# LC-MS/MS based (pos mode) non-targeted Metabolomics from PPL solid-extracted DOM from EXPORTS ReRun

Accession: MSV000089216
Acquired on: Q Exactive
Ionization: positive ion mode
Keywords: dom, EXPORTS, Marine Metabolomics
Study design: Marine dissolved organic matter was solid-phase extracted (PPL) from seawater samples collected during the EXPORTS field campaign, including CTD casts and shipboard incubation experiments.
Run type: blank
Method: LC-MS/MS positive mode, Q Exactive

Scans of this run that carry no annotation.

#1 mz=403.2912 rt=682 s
'74.0971','999';
'183.1622','62';
'303.3083','53';
'320.1559','53'

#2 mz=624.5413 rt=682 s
'57.0706','131';
'74.0970','999';
'145.9657','23';
'183.9691','21'

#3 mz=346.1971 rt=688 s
'57.0706','132';
'59.9184','64';
'74.0970','999';
'89.0818','69';
'194.0371','58';
'216.9100','678';
'303.3275','109'

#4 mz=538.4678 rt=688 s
'57.0705','124';
'71.0862','47';
'74.0970','999';
'108.8436','44';
'113.9171','47';
'116.8618','43';
'129.1175','47';
'137.9201','44';
'220.2680','222'

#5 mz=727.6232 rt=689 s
'63.0937','33';
'74.0971','134';
'90.9503','44';
'182.1541','53';
'196.1696','999';
'210.1856','59';
'213.1962','338';
'270.8923','38';
'341.7549','50';
'373.2626','86';
'477.4424','87';
'581.7558','47';
'642.4498','44'

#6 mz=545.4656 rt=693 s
'69.9817','46';
'74.0970','97';
'217.0273','119';
'217.0528','403';
'303.3169','72';
'303.3486','60';
'380.3008','64';
'513.4385','80';
'545.4690','999'

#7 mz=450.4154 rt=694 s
'53.0730','37';
'57.0706','102';
'71.0849','31';
'74.0971','999';
'76.0459','33';
'154.1225','74';
'186.1490','51';
'303.3113','41';
'303.3443','40';
'414.4343','34'

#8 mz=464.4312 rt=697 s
'57.0705','125';
'74.0970','999';
'210.8779','57';
'217.7921','453';
'247.2358','58'

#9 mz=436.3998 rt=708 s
'52.9805','58';
'57.0707','135';
'74.0970','999';
'78.9441','63';
'168.0321','57';
'218.0170','440';
'303.3165','67';
'392.6705','59';
'434.4695','72'

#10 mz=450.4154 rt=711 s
'57.0705','123';
'74.0970','999';
'160.9612','36';
'183.0356','43';
'217.8747','102';
'217.9004','225';
'303.3309','66';
'406.3911','42'

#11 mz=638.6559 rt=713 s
'57.0705','79';
'74.0970','418';
'184.8761','77';
'219.8747','298';
'281.2951','167';
'282.2791','999';
'285.2074','69';
'299.3042','156';
'303.3374','116';
'309.3268','198';
'310.3102','992';
'327.3366','147';
'565.5695','102';
'601.4257','77'

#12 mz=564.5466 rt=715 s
'57.0703','18';
'64.9783','13';
'74.0971','191';
'107.0866','11';
'109.1016','14';
'210.1852','999';
'227.2122','115';
'273.0363','14';
'293.9303','14';
'303.3383','35';
'474.4308','20';
'491.4597','23'

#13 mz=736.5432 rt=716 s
'53.9555','15';
'57.0706','119';
'74.0970','999';
'303.3232','53';
'383.1367','34';
'418.9124','20';
'439.2010','58';
'492.4024','21';
'495.2667','117';
'551.3259','63';
'607.3853','50'

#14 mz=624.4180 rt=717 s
'57.0706','117';
'61.9969','33';
'74.0971','999';
'86.8865','30';
'217.0308','271';
'217.0570','78';
'303.3252','62';
'327.0813','45';
'353.6571','30'

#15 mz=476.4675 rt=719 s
'57.0706','114';
'74.0970','999';
'79.0789','16';
'107.0992','20';
'217.0763','192';
'303.3128','22';
'303.3448','29';
'378.8922','20';
'432.3679','19'

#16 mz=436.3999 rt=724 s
'57.0706','94';
'65.9418','55';
'74.0971','999';
'117.9969','58';
'148.9255','63';
'303.3384','120'

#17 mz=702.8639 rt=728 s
'56.0083','41';
'90.9772','607';
'158.9642','518';
'226.9511','999';
'362.9245','54';
'499.9495','46';
'570.5336','48';
'612.7606','46'

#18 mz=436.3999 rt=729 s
'53.0240','57';
'57.0705','106';
'74.0970','999';
'303.3371','174'

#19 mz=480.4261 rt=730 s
'57.0708','67';
'62.9825','71';
'74.0971','999';
'129.9879','177';
'211.1697','55';
'391.8285','64'

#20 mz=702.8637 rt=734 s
'89.0605','44';
'90.9771','801';
'129.9868','53';
'152.0577','40';
'158.9641','637';
'226.9513','999';
'294.9382','44';
'317.1469','41';
'393.7153','36';
'549.5218','40'

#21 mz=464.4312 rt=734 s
'57.0707','75';
'74.0971','999';
'74.9575','61';
'98.0321','69';
'217.7829','570';
'303.3295','114';
'457.9873','64'

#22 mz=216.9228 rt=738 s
'63.9372','28';
'80.9484','999';
'90.9771','281'

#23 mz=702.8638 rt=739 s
'90.9772','749';
'154.1065','25';
'158.9642','665';
'196.1821','23';
'217.9961','193';
'226.9515','999';
'303.3219','31';
'362.9256','87'

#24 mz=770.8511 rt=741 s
'74.0968','38';
'90.9772','631';
'158.9642','574';
'218.0219','175';
'218.0473','87';
'226.9275','72';
'226.9516','999';
'294.9397','74';
'303.3205','42';
'355.9673','37';
'362.9242','106';
'432.3300','33';
'531.4614','33';
'715.4929','34'

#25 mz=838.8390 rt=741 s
'67.9628','46';
'74.0967','85';
'90.9773','546';
'111.8810','55';
'158.9644','508';
'207.2108','52';
'226.9515','999';
'294.9374','79';
'303.3236','90';
'362.9246','211';
'430.9132','88';
'819.3307','53'

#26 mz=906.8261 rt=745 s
'74.0969','139';
'76.9783','56';
'90.9772','313';
'158.9640','501';
'202.0040','50';
'226.9514','999';
'362.9252','222';
'430.9153','56'

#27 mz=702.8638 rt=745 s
'64.8850','21';
'74.0972','27';
'90.9772','772';
'91.0776','26';
'93.0707','34';
'101.1256','24';
'133.1019','33';
'158.9641','639';
'226.9304','19';
'226.9515','999';
'294.9373','25';
'303.3376','52';
'362.9256','51'

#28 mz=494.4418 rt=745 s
'57.0707','98';
'67.9786','46';
'74.0971','999';
'187.8769','47';
'191.9354','55';
'217.7758','128';
'217.8019','280';
'303.3322','84';
'358.2491','48';
'380.7935','58'

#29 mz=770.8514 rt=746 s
'62.0032','27';
'72.9692','23';
'90.9771','518';
'158.9641','582';
'216.9844','65';
'217.0109','218';
'226.9514','999';
'253.7634','27';
'294.9398','43';
'303.3285','52';
'362.9252','110';
'430.9191','32';
'713.7960','29'

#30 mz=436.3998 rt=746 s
'57.0706','98';
'74.0971','999';
'167.0732','54';
'266.8516','58';
'303.3349','73';
'381.0722','54'
